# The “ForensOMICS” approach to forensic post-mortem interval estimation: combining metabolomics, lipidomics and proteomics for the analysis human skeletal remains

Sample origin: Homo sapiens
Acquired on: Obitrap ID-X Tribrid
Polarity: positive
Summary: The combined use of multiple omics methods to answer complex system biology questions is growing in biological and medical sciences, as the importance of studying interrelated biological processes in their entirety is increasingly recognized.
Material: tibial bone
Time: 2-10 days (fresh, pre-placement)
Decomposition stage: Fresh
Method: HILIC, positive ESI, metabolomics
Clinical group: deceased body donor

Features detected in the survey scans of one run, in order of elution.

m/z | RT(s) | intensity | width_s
822.5699 | 145 | 9.5e4 | 5
731.9582 | 145 | 9.4e4 | 20
921.6881 | 145 | 9.0e4 | 9
312.1218 | 145 | 8.8e4 | 3
514.3889 | 145 | 8.8e4 | 3
238.1177 | 145 | 8.7e4 | 3
773.6151 | 145 | 8.7e4 | 5
793.0620 | 145 | 8.5e4 | 12
291.1288 | 145 | 8.2e4 | 2
223.1068 | 145 | 7.8e4 | 3
539.7168 | 145 | 7.8e4 | 7
775.4822 | 145 | 7.7e4 | 17
138.0656 | 145 | 7.5e4 | 9
192.1375 | 145 | 7.3e4 | 11
452.3935 | 145 | 7.3e4 | 17
568.4764 | 145 | 7.2e4 | 22
173.4614 | 145 | 4.0e5 | 3
753.8464 | 145 | 3.9e5 | 4
569.8930 | 145 | 2.4e5 | 4
860.6641 | 145 | 2.2e5 | 11
687.4302 | 145 | 1.9e5 | 9
690.4930 | 145 | 1.7e5 | 11
559.1374 | 145 | 1.5e5 | 5
471.7943 | 145 | 1.3e5 | 2
643.9060 | 145 | 1.2e5 | 9
577.3647 | 145 | 1.2e5 | 10
580.4279 | 145 | 1.2e5 | 12
478.9737 | 145 | 1.2e5 | 11
596.5078 | 145 | 1.1e5 | 12
533.3388 | 145 | 9.6e4 | 9
581.7012 | 145 | 9.6e4 | 7
469.3598 | 145 | 9.4e4 | 11
616.9579 | 145 | 8.9e4 | 13
841.5213 | 145 | 8.8e4 | 3
344.2417 | 145 | 8.8e4 | 4
656.5290 | 145 | 8.4e4 | 11
740.4623 | 145 | 8.2e4 | 7
483.8769 | 145 | 7.9e4 | 23
370.1967 | 145 | 7.8e4 | 6
123.1163 | 145 | 7.7e4 | 7
